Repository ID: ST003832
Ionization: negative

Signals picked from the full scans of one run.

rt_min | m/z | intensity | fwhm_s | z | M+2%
9.89 | 304.068 | 1.3e5 | 4 | - | -
9.89 | 334.047 | 1.2e5 | 3 | - | -
9.89 | 157.051 | 1.2e5 | 30 | - | -
9.89 | 175.967 | 1.0e5 | 6 | - | -
9.89 | 229.036 | 1.0e5 | 12 | - | -
9.89 | 363.057 | 8.2e4 | 7 | - | -
9.89 | 307.048 | 7.8e4 | 4 | - | -
9.89 | 317.016 | 7.5e4 | 7 | - | -
9.89 | 301.047 | 7.5e4 | 10 | - | -
9.89 | 308.063 | 6.9e4 | 7 | - | -
9.89 | 491.129 | 6.6e4 | 12 | - | -
9.89 | 309.047 | 6.3e4 | 6 | - | -
9.89 | 278.003 | 6.1e4 | 21 | - | -
9.89 | 384.052 | 6.0e4 | 6 | - | -
9.89 | 241.218 | 6.0e4 | 31 | - | -
9.89 | 431.031 | 5.8e4 | 4 | - | -
9.89 | 331.032 | 5.8e4 | 4 | - | -
9.89 | 347.027 | 5.4e4 | 3 | - | -
9.89 | 449.075 | 5.2e4 | 31 | - | -
9.89 | 572.101 | 5.1e4 | 4 | - | -
9.89 | 231.063 | 5.0e4 | 4 | - | -
9.89 | 320.988 | 5.0e4 | 4 | - | -
9.89 | 398.058 | 4.7e4 | 4 | - | -
9.89 | 454.102 | 4.6e4 | 15 | - | -
9.89 | 231.051 | 4.5e4 | 4 | - | -
9.89 | 258.062 | 4.4e4 | 4 | - | -
9.89 | 558.067 | 4.2e4 | 4 | - | -
9.89 | 544.966 | 4.1e4 | 4 | - | -
9.89 | 274.057 | 3.7e4 | 6 | - | -
9.89 | 537.091 | 3.7e4 | 3 | - | -
9.89 | 321.028 | 3.6e4 | 4 | - | -
9.91 | 127.999 | 1.8e5 | 13 | - | -
9.91 | 300.050 | 1.4e5 | 11 | - | -
9.91 | 303.017 | 5.8e4 | 4 | - | -
9.91 | 225.065 | 5.8e4 | 7 | - | -
9.91 | 160.026 | 5.5e4 | 13 | - | -
9.91 | 235.171 | 4.0e4 | 6 | - | -
9.91 | 242.176 | 3.9e4 | 7 | - | -
9.91 | 239.060 | 3.7e4 | 6 | - | -
9.94 | 175.050 | 1.5e5 | 18 | - | -
9.94 | 116.035 | 1.3e5 | 77 | - | -
9.94 | 205.961 | 1.2e5 | 10 | - | -
9.94 | 261.062 | 1.1e5 | 18 | - | -
9.94 | 115.077 | 9.0e4 | 69 | - | -
9.94 | 176.021 | 8.4e4 | 6 | - | -
9.94 | 172.026 | 8.1e4 | 7 | - | -
9.94 | 114.056 | 7.6e4 | 12 | - | -
9.94 | 167.036 | 7.4e4 | 7 | - | -
9.94 | 135.045 | 7.4e4 | 65 | - | -
9.94 | 367.077 | 6.9e4 | 52 | - | -
9.94 | 230.987 | 6.7e4 | 12 | - | -
9.94 | 104.036 | 6.6e4 | 12 | - | -
9.94 | 133.028 | 6.6e4 | 9 | - | -
9.94 | 394.977 | 6.5e4 | 4 | - | -
9.94 | 393.038 | 6.3e4 | 13 | - | -
9.94 | 372.056 | 5.1e4 | 10 | - | -
9.94 | 284.268 | 4.3e4 | 4 | - | -
9.94 | 363.983 | 4.2e4 | 15 | - | -
9.94 | 373.058 | 3.6e4 | 4 | - | -
9.96 | 116.983 | 3.9e5 | 43 | - | -
9.96 | 279.054 | 3.2e5 | 3 | - | -
9.96 | 118.999 | 1.3e5 | 75 | - | -
9.96 | 348.075 | 1.1e5 | 12 | 1 | -
9.96 | 205.036 | 8.0e4 | 12 | - | -
9.96 | 122.025 | 7.5e4 | 7 | - | -
9.96 | 87.045 | 6.4e4 | 60 | - | -
9.96 | 141.020 | 6.4e4 | 10 | - | -
9.96 | 307.048 | 6.3e4 | 4 | - | -
9.96 | 100.988 | 6.2e4 | 15 | - | -
9.96 | 179.020 | 6.0e4 | 7 | - | -
9.96 | 373.026 | 4.7e4 | 3 | - | -
9.96 | 366.069 | 4.4e4 | 6 | - | -
9.98 | 461.075 | 2.8e5 | 16 | 1 | -
9.99 | 435.079 | 3.0e5 | 16 | 1 | -
9.99 | 550.118 | 2.8e5 | 21 | 1 | -
9.99 | 278.061 | 2.0e5 | 11 | - | -
9.99 | 127.999 | 1.6e5 | 34 | - | -
9.99 | 460.078 | 1.0e5 | 15 | - | -
9.99 | 530.105 | 9.3e4 | 7 | 1 | -
9.99 | 115.040 | 9.2e4 | 68 | - | -
9.99 | 706.141 | 6.7e4 | 7 | - | -
9.99 | 129.092 | 6.6e4 | 28 | - | -
9.99 | 128.007 | 5.8e4 | 9 | - | -
9.99 | 433.080 | 3.8e4 | 7 | - | -
9.99 | 367.237 | 3.6e4 | 21 | - | -
10.01 | 369.021 | 8.8e4 | 9 | 1 | -
10.01 | 380.065 | 8.7e4 | 17 | - | -
10.01 | 477.070 | 8.5e4 | 15 | - | -
10.01 | 154.015 | 8.4e4 | 16 | - | -
10.01 | 364.070 | 8.3e4 | 16 | - | -
10.01 | 134.047 | 7.0e4 | 51 | - | -
10.01 | 234.026 | 6.4e4 | 7 | - | -
10.01 | 128.982 | 4.4e4 | 10 | - | -
10.04 | 389.035 | 1.8e5 | 18 | - | -
10.04 | 175.038 | 1.8e5 | 6 | - | -
10.04 | 385.016 | 6.3e4 | 10 | - | -
10.04 | 158.083 | 6.2e4 | 62 | - | -
10.04 | 144.031 | 6.1e4 | 63 | - | -
10.04 | 213.002 | 5.8e4 | 33 | - | -
10.04 | 137.941 | 4.8e4 | 7 | - | -
